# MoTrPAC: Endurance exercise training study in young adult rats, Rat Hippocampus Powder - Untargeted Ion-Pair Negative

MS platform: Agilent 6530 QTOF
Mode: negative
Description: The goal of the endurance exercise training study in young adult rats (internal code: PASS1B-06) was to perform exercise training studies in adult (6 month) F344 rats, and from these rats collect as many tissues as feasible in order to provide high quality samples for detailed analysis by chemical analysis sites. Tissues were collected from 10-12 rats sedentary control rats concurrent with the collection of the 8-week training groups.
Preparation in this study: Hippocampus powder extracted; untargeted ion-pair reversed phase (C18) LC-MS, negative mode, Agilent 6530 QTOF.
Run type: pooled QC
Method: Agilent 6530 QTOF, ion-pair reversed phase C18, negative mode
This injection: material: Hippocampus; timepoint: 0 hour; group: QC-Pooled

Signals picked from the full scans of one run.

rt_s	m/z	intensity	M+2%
146	605.160	2.1e3	-
146	560.146	1.9e3	-
146	117.929	1.7e3	-
146	99.926	1.6e3	-
146	656.172	1.2e3	-
146	599.142	1.1e3	-
146	347.048	1.0e3	-
146	510.108	1.0e3	-
146	325.985	9.7e2	-
146	707.200	9.6e2	-
147	554.128	3.8e3	-
147	472.125	3.0e3	-
147	512.080	2.6e3	-
147	534.081	2.3e3	-
147	401.052	2.0e3	-
147	441.006	1.8e3	-
147	543.050	1.8e3	-
147	1051.947	1.4e3	-
147	470.056	1.3e3	-
147	594.082	1.2e3	-
147	701.186	1.1e3	-
147	612.049	1.0e3	-
147	382.980	1.0e3	-
147	807.179	1.0e3	-
147	729.184	9.7e2	-
148	572.102	1.9e3	-
148	325.065	1.8e3	-
148	591.119	1.7e3	-
148	370.080	1.6e3	-
148	658.116	1.6e3	-
148	536.061	1.6e3	-
148	588.069	1.5e3	-
148	585.103	1.4e3	-
148	610.068	1.4e3	-
148	616.079	1.3e3	-
148	483.054	1.3e3	-
148	458.103	1.1e3	-
148	514.076	1.1e3	-
148	590.060	1.0e3	-
148	707.126	9.8e2	-
149	359.003	3.1e3	-
149	505.036	2.5e3	-
149	546.041	1.5e3	-
149	429.051	1.2e3	-
150	423.034	2.4e3	-
150	523.009	1.9e3	-
150	500.125	1.6e3	-
150	628.040	1.6e3	-
150	710.041	1.3e3	-
150	630.117	1.1e3	-
150	446.065	1.1e3	-
150	516.990	1.1e3	-
151	130.945	3.0e3	-
151	616.087	1.5e3	-
151	299.005	1.2e3	-
151	143.991	1.1e3	-
151	581.021	1.1e3	-
152	664.014	1.1e3	-
153	134.048	2.0e3	-
153	634.058	1.0e3	-
154	217.003	2.2e3	-
154	734.929	1.1e3	-
155	158.939	2.9e3	-
155	658.940	1.1e3	-
156	216.854	2.1e3	-
156	480.985	1.8e3	-
156	703.000	1.2e3	-
156	576.933	1.1e3	-
156	674.941	1.0e3	-
156	217.855	9.9e2	-
157	463.012	2.2e3	-
157	720.975	1.5e3	-
157	632.956	1.3e3	-
158	556.970	2.5e3	-
158	638.973	1.7e3	-
158	538.998	1.6e3	-
158	456.995	1.6e3	-
158	620.999	1.5e3	-
158	558.966	1.4e3	-
158	732.933	1.2e3	-
158	680.960	1.1e3	-
158	596.956	1.0e3	-
159	545.014	1.3e3	-
159	738.944	1.2e3	-
159	574.945	1.2e3	-
159	234.975	9.8e2	-
160	498.984	1.4e3	-
160	640.967	1.2e3	-
160	982.993	1.0e3	-
161	374.993	1.3e3	-
161	381.010	1.3e3	-
162	562.987	1.6e3	-
162	714.956	1.2e3	-
162	532.921	9.9e2	-
162	614.922	9.8e2	-
163	534.919	1.0e3	-
164	656.947	1.3e3	-
166	580.984	1.3e3	-
169	516.954	1.1e3	-
171	1038.934	1.6e3	-
182	556.973	1.0e3	-
184	129.061	1.1e3	-
190	130.944	1.3e3	-
194	598.958	1.5e3	-
194	456.995	9.6e2	-
195	1037.931	3.8e3	-
195	638.973	1.3e3	-
196	480.983	1.2e3	-
197	498.984	1.1e3	-
198	474.968	1.6e3	-
200	217.003	2.0e3	-
201	680.965	1.1e3	-
203	422.997	9.6e2	-
209	158.939	3.8e3	-
209	574.952	1.0e3	-
211	516.955	9.9e2	-
213	267.074	2.2e3	-
214	436.110	1.7e3	-
215	535.154	1.4e3	-
216	349.019	1.3e3	-
219	133.924	1.5e3	-
220	678.063	1.2e3	-
220	130.929	9.9e2	-
221	414.127	4.8e3	-
221	227.961	3.5e3	-
222	246.973	4.5e3	-
222	100.934	4.0e3	-
223	181.977	1.3e3	-
223	293.099	1.3e3	-
225	216.961	2.3e3	-
225	478.098	1.3e3	-
225	213.967	9.6e2	-
226	184.972	3.7e3	-
226	98.025	1.5e3	-
226	185.971	1.2e3	-
226	165.961	1.1e3	-
227	243.976	1.6e3	-
228	366.999	4.8e3	-
228	247.974	1.3e3	-
229	202.982	9.9e2	-
230	332.049	1.1e3	-
231	337.062	1.5e3	-
233	516.047	1.0e3	-
236	315.081	1.8e3	-
237	718.018	1.0e3	-
238	515.045	1.3e3	-
239	534.018	1.1e3	-
239	522.063	1.0e3	-
241	353.028	2.1e3	-
241	903.020	1.0e3	-
242	429.138	1.6e3	-
242	722.029	1.3e3	-
242	700.045	1.2e3	-
242	909.035	1.0e3	49
244	537.028	1.2e3	-
245	246.975	1.4e3	-
247	158.939	2.4e3	-
247	216.854	1.5e3	-
254	698.212	1.6e3	-
254	415.123	1.6e3	-
254	317.980	1.2e3	-
254	586.108	9.7e2	-
255	144.977	1.5e3	-
255	318.987	1.0e3	-
256	125.966	3.6e3	-
256	965.998	2.9e3	-
256	1023.976	1.6e3	-
256	134.924	1.0e3	-
256	601.071	9.8e2	-
257	100.934	4.4e3	-
257	436.052	4.1e3	-
258	320.988	2.0e3	-
258	232.956	1.6e3	-
258	169.955	1.2e3	-
258	442.068	1.2e3	-
259	458.036	1.0e3	-
260	622.002	1.5e3	-
261	133.924	1.1e3	-
261	229.961	9.7e2	-
262	165.006	9.8e2	-
267	365.135	1.9e3	-
267	498.173	1.7e3	-
273	216.854	1.9e3	-
280	199.851	1.4e3	-
280	527.093	9.7e2	-
281	351.133	1.3e3	-
282	99.926	1.6e3	-
282	404.064	1.2e3	-
282	246.073	1.0e3	-
282	504.042	1.0e3	-
284	422.036	9.8e2	-
285	620.136	1.2e3	-
289	102.976	2.2e3	-
291	234.976	1.5e3	-
291	634.154	1.3e3	-
291	657.947	9.6e2	-
292	569.104	3.8e3	-
292	645.089	2.0e3	-
292	652.180	1.5e3	-
293	975.206	2.8e3	-
